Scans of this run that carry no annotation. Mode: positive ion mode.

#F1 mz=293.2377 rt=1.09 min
mz 140.1079 intens 8, mz 141.1095 intens 8, mz 160.1342 intens 100, mz 161.1360 intens 10,
mz 215.0937 intens 9, mz 229.1296 intens 8, mz 272.8984 intens 8, mz 273.2158 intens 15,
mz 291.1903 intens 13, mz 291.2286 intens 10

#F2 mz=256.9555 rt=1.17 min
mz 123.1157 intens 9, mz 134.9557 intens 57, mz 174.9545 intens 9, mz 176.9500 intens 15,
mz 178.9471 intens 100, mz 179.9485 intens 12, mz 180.9423 intens 15, mz 195.9161 intens 12,
mz 196.9569 intens 25, mz 197.9583 intens 10

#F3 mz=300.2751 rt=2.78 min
mz 140.1416 intens 11, mz 155.1065 intens 8, mz 162.9756 intens 19, mz 163.9730 intens 8,
mz 171.0506 intens 7, mz 223.0894 intens 12, mz 223.1354 intens 7, mz 240.9874 intens 15,
mz 252.2048 intens 7, mz 300.2768 intens 100

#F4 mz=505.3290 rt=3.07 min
mz 213.0712 intens 6, mz 236.0780 intens 6, mz 283.0856 intens 8, mz 317.0486 intens 6,
mz 320.1318 intens 6, mz 360.1234 intens 8, mz 363.2154 intens 7, mz 383.2365 intens 6,
mz 398.2115 intens 7, mz 505.3338 intens 100

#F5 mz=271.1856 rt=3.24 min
mz 171.0686 intens 3, mz 193.1161 intens 3, mz 201.0825 intens 4, mz 201.1297 intens 3,
mz 203.1059 intens 6, mz 206.0562 intens 3, mz 207.0000 intens 4, mz 219.0849 intens 4,
mz 228.0353 intens 4, mz 271.1880 intens 100

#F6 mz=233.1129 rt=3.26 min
mz 95.0801 intens 5, mz 135.0474 intens 5, mz 143.0750 intens 5, mz 155.1130 intens 5,
mz 157.8489 intens 6, mz 173.1329 intens 8, mz 177.0733 intens 7, mz 221.0162 intens 5,
mz 231.0822 intens 6, mz 233.1154 intens 100

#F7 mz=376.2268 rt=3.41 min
mz 149.0685 intens 9, mz 173.0737 intens 9, mz 178.0732 intens 10, mz 182.1111 intens 10,
mz 191.0676 intens 10, mz 201.1356 intens 9, mz 217.1077 intens 9, mz 318.9295 intens 10,
mz 359.2251 intens 9, mz 376.2299 intens 100

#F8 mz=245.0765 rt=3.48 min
mz 120.0798 intens 3, mz 157.9964 intens 3, mz 171.0661 intens 3, mz 189.1358 intens 3,
mz 203.1287 intens 3, mz 211.1438 intens 3, mz 228.1197 intens 3, mz 243.0804 intens 5,
mz 243.1320 intens 4, mz 245.0781 intens 100

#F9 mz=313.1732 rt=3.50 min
mz 135.1169 intens 12, mz 139.0006 intens 11, mz 148.9544 intens 12, mz 170.0292 intens 13,
mz 174.9533 intens 12, mz 274.9021 intens 12, mz 281.2238 intens 14, mz 288.9249 intens 12,
mz 311.1616 intens 18, mz 313.1766 intens 100

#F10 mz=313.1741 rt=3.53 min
mz 109.1033 intens 4, mz 136.9716 intens 4, mz 160.1375 intens 5, mz 175.0824 intens 4,
mz 189.0430 intens 4, mz 235.0475 intens 5, mz 235.1320 intens 4, mz 240.0175 intens 4,
mz 283.0423 intens 4, mz 313.1777 intens 100

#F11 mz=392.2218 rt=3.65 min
mz 109.0638 intens 12, mz 147.0786 intens 12, mz 149.0216 intens 14, mz 150.0264 intens 15,
mz 191.0458 intens 12, mz 313.1806 intens 15, mz 342.1784 intens 13, mz 374.2147 intens 18,
mz 389.2489 intens 12, mz 392.2239 intens 100

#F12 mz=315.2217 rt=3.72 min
mz 161.0632 intens 8, mz 181.1565 intens 7, mz 182.0280 intens 8, mz 239.1647 intens 16,
mz 277.1109 intens 8, mz 294.8854 intens 7, mz 294.9572 intens 7, mz 313.1768 intens 19,
mz 313.2115 intens 12, mz 315.2250 intens 100

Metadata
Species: Cyanobacteria
Instrument: maXis
Preparation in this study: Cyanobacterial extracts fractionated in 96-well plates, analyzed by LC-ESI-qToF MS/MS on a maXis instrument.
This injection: method: LC-ESI-qToF MS/MS, maXis
Project: Cyanobacteria
